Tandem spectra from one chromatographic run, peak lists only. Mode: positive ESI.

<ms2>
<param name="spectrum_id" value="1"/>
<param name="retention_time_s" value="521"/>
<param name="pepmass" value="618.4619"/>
<masses>540.002 477.984 333.166 117.092 414.961 353.957 415.973 475.989 615.423 615.574 561.533 125.063 157.125 558.012 269.248 476.032 616.432 81.065 455.987 407.293 101.992 177.154</masses>
<heights>999 685 519 403 352 346 346 314 307 307 295 288 288 282 275 256 256 243 237 230 224 224</heights>
</ms2>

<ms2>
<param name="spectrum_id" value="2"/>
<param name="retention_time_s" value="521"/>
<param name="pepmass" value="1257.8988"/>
<masses>1257.897 173.154 231.196 115.111 1253.940 117.091 1254.949 1252.943 232.196 1255.950 289.239 174.157 347.275 1253.819 233.175 250.209 157.125 233.206 175.134 1255.312 251.188 290.239</masses>
<heights>999 109 90 67 53 47 45 38 36 30 28 27 22 21 18 16 15 15 13 13 13 12</heights>
</ms2>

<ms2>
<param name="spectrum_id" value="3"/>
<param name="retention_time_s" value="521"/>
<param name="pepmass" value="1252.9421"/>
<masses>173.153 1252.944 231.194 115.112 117.091 289.238 233.174 174.157 175.134 232.195 115.076 347.277 159.134 349.253 101.096 291.218 425.300 191.169 367.270 720.557 157.121 217.182</masses>
<heights>999 442 358 311 190 144 132 88 55 55 53 52 52 49 47 42 38 34 34 32 31 30</heights>
</ms2>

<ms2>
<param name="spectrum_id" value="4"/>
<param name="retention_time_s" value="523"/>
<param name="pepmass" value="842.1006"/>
<masses>233.172 175.133 117.090 447.288 429.283 679.456 621.431 331.208 795.545 291.213 563.373 115.075 255.152 389.248 307.147 839.683 388.233 371.238 842.107 176.133 189.173 347.142</masses>
<heights>999 983 617 553 542 542 505 414 388 372 367 361 356 340 324 319 282 276 250 239 239 229</heights>
</ms2>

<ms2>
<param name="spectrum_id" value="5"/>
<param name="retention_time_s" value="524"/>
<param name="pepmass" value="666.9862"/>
<masses>173.153 283.264 117.091 115.114 309.274 311.298 231.196 663.614 255.228 115.079 174.157 289.237 233.172 251.127 387.265 157.122 312.298 255.152 663.495 640.459 581.259 664.474</masses>
<heights>999 612 593 586 541 535 477 438 361 335 329 322 316 309 309 303 297 290 284 277 271 271</heights>
</ms2>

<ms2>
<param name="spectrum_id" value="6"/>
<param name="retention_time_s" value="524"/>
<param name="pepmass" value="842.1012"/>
<masses>227.200 117.091 233.173 447.287 175.130 291.219 505.335 795.550 737.505 389.251 563.376 99.078 604.386 244.168 621.421 839.664 228.201 679.464 564.382 445.278 350.261 242.853</masses>
<heights>999 364 359 287 234 227 202 179 167 157 155 152 142 137 127 120 117 117 115 110 107 102</heights>
</ms2>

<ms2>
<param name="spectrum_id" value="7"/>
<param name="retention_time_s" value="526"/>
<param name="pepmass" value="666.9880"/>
<masses>173.154 117.091 115.112 231.196 371.239 233.176 289.236 175.131 429.284 311.221 174.155 619.431 185.133 445.313 118.093 487.327 369.261 545.365 313.202 232.199 311.294 347.273</masses>
<heights>999 439 343 325 225 215 162 154 141 129 107 104 96 94 94 92 82 81 79 77 76 75</heights>
</ms2>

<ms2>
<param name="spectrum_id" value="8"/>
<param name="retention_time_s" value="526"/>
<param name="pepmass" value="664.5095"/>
<masses>173.154 117.091 115.112 231.195 233.174 175.133 309.278 174.156 429.281 445.316 369.260 311.218 371.239 621.419 487.317 543.384 485.345 387.273 427.301 291.217 310.283 289.240</masses>
<heights>999 468 466 450 272 271 266 226 183 154 150 135 133 127 117 114 113 112 97 87 87 85</heights>
</ms2>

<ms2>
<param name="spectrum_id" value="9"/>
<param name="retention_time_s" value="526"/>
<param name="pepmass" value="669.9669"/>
<masses>669.967 173.154 429.282 115.112 311.220 231.196 371.240 487.326 387.271 621.422 369.262 427.306 117.090 430.286 411.357 233.174 543.384 485.343 503.355 255.155 312.220 428.302</masses>
<heights>999 98 36 34 34 30 29 28 21 20 19 19 19 18 17 16 14 13 13 13 12 12</heights>
</ms2>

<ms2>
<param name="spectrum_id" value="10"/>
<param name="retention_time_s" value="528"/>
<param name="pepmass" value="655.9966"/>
<masses>173.154 117.091 115.112 233.175 175.133 231.194 174.156 115.076 429.284 371.242 311.221 427.303 445.315 369.263 543.387 485.348 157.122 482.368 487.323 289.237 503.352 233.076</masses>
<heights>999 611 500 330 303 238 225 185 178 174 165 162 156 154 147 135 111 105 105 90 88 86</heights>
</ms2>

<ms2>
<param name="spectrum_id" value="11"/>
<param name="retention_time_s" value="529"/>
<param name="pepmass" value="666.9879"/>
<masses>173.153 115.111 117.091 231.195 233.174 429.282 369.260 371.240 311.219 175.132 485.344 174.157 185.134 289.236 387.270 445.316 487.322 427.302 214.154 227.200 543.386 503.354</masses>
<heights>999 461 308 279 212 167 151 144 140 139 115 108 97 91 90 83 80 72 68 66 58 57</heights>
</ms2>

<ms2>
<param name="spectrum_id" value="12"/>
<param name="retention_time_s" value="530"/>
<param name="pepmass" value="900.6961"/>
<masses>255.231 227.200 900.688 117.091 256.235 173.154 231.195 299.261 255.282 175.131 233.176 669.962 133.086 289.237 669.468 835.581 175.156 583.395 601.431 108.086 545.353 512.855</masses>
<heights>999 293 223 152 106 96 96 91 89 83 83 80 75 75 68 68 61 57 56 54 52 51</heights>
</ms2>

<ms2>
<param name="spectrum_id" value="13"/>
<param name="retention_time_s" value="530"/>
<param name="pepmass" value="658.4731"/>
<masses>173.153 117.091 115.111 429.281 233.176 231.195 369.260 487.322 387.269 174.157 371.239 175.131 311.217 445.311 485.341 115.074 427.302 601.429 543.389 313.197 255.152 116.116</masses>
<heights>999 525 410 243 233 205 170 158 155 148 148 144 144 144 128 115 109 109 102 96 96 86</heights>
</ms2>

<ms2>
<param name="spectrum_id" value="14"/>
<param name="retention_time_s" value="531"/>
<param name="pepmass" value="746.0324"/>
<masses>157.121 669.465 743.542 175.134 215.162 371.238 99.079 295.188 743.507 283.256 311.289 335.191 718.471 341.166 692.496 220.179 333.196 488.332 670.458 264.123 291.160 429.283</masses>
<heights>999 309 277 253 249 209 201 197 197 193 185 185 160 156 156 152 152 152 148 144 144 144</heights>
</ms2>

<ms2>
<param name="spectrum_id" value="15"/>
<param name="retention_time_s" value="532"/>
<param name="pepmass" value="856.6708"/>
<masses>255.231 227.201 256.233 856.678 854.634 241.212 257.238 228.208 171.170 669.449 853.462 213.197 281.164 349.208 309.279 251.122 365.173 677.455 129.090 669.962 177.088 184.897</masses>
<heights>999 357 255 128 106 104 103 86 74 67 63 57 57 57 56 54 54 53 51 51 50 50</heights>
</ms2>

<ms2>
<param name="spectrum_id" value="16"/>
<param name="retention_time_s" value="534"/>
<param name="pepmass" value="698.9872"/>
<masses>698.988 173.152 115.111 174.158 231.194 233.175 311.217 445.305 387.275 505.343 563.372 312.224 371.242 427.302 487.323 417.224 428.310 429.279 369.267 153.087 601.435 311.297</masses>
<heights>999 181 111 60 57 57 57 49 45 41 41 39 38 38 38 37 35 35 34 33 33 32</heights>
</ms2>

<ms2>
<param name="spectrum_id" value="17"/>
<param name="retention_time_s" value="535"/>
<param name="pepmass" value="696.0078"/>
<masses>173.153 117.091 231.195 115.112 233.174 175.133 311.219 115.075 371.240 487.329 174.158 387.273 429.283 232.198 485.347 679.464 543.385 291.217 445.309 503.352 545.365 214.156</masses>
<heights>999 416 386 323 249 206 157 122 113 112 111 108 107 106 106 105 105 96 94 92 87 84</heights>
</ms2>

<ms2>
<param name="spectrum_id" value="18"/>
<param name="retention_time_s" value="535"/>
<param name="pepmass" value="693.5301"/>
<masses>173.153 115.111 231.195 117.091 233.173 175.131 429.281 289.236 371.240 255.156 115.076 174.154 427.302 311.221 445.313 679.462 369.259 347.276 487.323 387.271 691.481 677.483</masses>
<heights>999 410 354 336 255 254 170 167 155 121 114 108 106 102 97 96 91 88 84 78 75 74</heights>
</ms2>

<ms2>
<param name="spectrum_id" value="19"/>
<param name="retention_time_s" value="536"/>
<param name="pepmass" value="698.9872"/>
<masses>698.988 173.154 115.112 231.193 311.218 371.240 429.282 369.258 117.090 487.321 185.135 601.424 387.271 313.197 445.313 543.387 679.461 233.175 695.578 427.303 372.242 659.466</masses>
<heights>999 100 46 39 36 30 30 22 22 18 16 16 15 15 15 14 13 12 12 12 11 11</heights>
</ms2>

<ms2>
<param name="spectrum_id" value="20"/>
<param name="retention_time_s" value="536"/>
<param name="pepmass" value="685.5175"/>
<masses>173.153 115.113 117.091 233.172 685.515 369.261 231.195 429.280 313.199 371.236 175.133 115.075 291.221 153.090 402.233 485.346 683.481 403.252 430.285 601.428 619.436 559.385</masses>
<heights>999 457 457 301 261 196 189 174 172 166 154 148 125 122 120 120 120 116 108 108 108 105</heights>
</ms2>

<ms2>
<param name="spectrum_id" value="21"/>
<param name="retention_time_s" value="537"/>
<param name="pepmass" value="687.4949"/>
<masses>173.153 115.112 117.091 311.221 429.282 231.198 685.518 233.174 175.134 487.329 371.241 369.261 445.313 601.423 485.345 427.302 115.076 685.435 255.155 543.388 283.260 370.262</masses>
<heights>999 706 704 348 299 296 262 247 246 246 228 223 194 147 145 129 127 125 112 106 104 98</heights>
</ms2>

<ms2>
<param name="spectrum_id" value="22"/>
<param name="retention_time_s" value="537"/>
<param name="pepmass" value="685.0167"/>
<masses>173.153 117.090 233.174 175.133 115.111 231.193 371.238 429.284 369.260 311.218 485.346 387.274 176.136 601.426 232.198 503.362 174.157 291.216 115.076 427.306 487.330 99.080</masses>
<heights>999 819 384 364 293 280 225 189 152 148 146 133 123 117 113 113 108 108 105 100 98 96</heights>
</ms2>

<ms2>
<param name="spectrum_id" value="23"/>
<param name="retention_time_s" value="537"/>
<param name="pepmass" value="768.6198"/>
<masses>255.232 227.199 256.232 768.620 765.572 698.488 248.010 387.312 241.218 765.509 232.998 247.013 101.070 299.257 269.248 117.092 181.085 744.862 133.087 766.490 764.552 283.260</masses>
<heights>999 225 141 127 90 79 72 69 67 63 60 58 51 51 48 47 45 45 42 41 40 37</heights>
</ms2>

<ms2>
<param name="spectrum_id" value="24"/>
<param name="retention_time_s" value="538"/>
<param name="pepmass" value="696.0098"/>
<masses>173.153 115.111 231.195 117.091 233.175 371.241 311.218 175.132 174.157 429.281 369.261 185.134 289.237 485.343 214.155 427.304 679.463 487.324 387.270 313.199 115.075 601.429</masses>
<heights>999 457 340 296 188 136 133 130 124 120 103 101 98 92 83 82 82 77 74 67 57 56</heights>
</ms2>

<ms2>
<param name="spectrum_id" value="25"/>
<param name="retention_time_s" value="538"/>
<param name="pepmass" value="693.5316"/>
<masses>173.154 115.111 117.091 231.195 233.175 175.133 429.282 371.242 369.261 174.157 311.218 487.322 387.271 115.074 289.238 291.216 232.198 427.303 445.314 485.345 601.428 679.461</masses>
<heights>999 456 423 353 205 165 117 116 113 111 103 78 76 71 66 60 60 59 56 54 52 51</heights>
</ms2>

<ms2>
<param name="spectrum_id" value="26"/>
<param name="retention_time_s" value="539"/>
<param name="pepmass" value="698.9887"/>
<masses>698.989 173.154 231.195 115.111 429.281 371.239 369.261 311.219 117.091 185.134 387.273 214.154 427.304 543.387 487.324 174.157 679.463 485.342 445.313</masses>
<heights>999 59 27 27 18 16 13 12 11 10 10 10 9 9 9 8 8 8 7</heights>
</ms2>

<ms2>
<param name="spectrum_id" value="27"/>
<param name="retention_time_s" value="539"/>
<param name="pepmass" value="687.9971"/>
<masses>173.153 117.091 115.112 231.194 429.280 371.240 685.522 543.383 311.220 369.261 485.345 175.134 233.175 174.156 686.437 487.324 503.357 313.198 445.310 427.302 255.159 601.430</masses>
<heights>999 452 418 224 211 171 159 142 130 130 127 126 121 119 98 92 91 83 81 80 76 75</heights>
</ms2>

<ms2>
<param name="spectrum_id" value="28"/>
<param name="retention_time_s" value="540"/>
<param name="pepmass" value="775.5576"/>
<masses>157.122 698.483 698.984 371.244 99.081 215.163 101.099 117.087 353.229 273.211 429.280 269.249 773.554 533.449 101.074 418.249 115.073 240.059 293.175 397.228 486.996 233.160</masses>
<heights>999 589 501 358 322 318 279 239 239 207 203 195 163 159 155 155 151 151 147 147 147 143</heights>
</ms2>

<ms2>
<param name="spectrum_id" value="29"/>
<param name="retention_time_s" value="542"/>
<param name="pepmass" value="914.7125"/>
<masses>255.231 269.246 256.234 914.714 117.091 270.249 796.545 133.086 233.174 619.416 257.235 467.307 291.207 157.122 229.213 389.254 601.436 853.580 621.425 641.425 594.426 737.493</masses>
<heights>999 310 220 206 180 105 93 87 78 76 75 75 73 72 69 69 67 67 65 65 64 64</heights>
</ms2>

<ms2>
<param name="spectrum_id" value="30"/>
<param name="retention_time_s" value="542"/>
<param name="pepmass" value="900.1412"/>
<masses>175.130 233.174 621.421 291.215 117.091 311.298 389.248 679.463 795.534 157.122 563.372 853.580 87.042 445.284 505.333 896.689 349.253 313.200 234.181 897.672 545.365 737.486</masses>
<heights>999 787 745 614 546 470 402 360 339 318 305 284 275 275 262 258 254 250 241 224 216 216</heights>
</ms2>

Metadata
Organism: Homo sapiens
Instrument: maXis
Study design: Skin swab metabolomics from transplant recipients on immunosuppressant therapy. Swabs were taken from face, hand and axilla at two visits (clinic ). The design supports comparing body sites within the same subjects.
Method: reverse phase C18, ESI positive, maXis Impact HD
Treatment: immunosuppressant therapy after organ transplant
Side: Left
Extract: methanol 100%
Time: clinic visit
Material: hand skin swab
Clinical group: transplant recipients, chronic illness
Study: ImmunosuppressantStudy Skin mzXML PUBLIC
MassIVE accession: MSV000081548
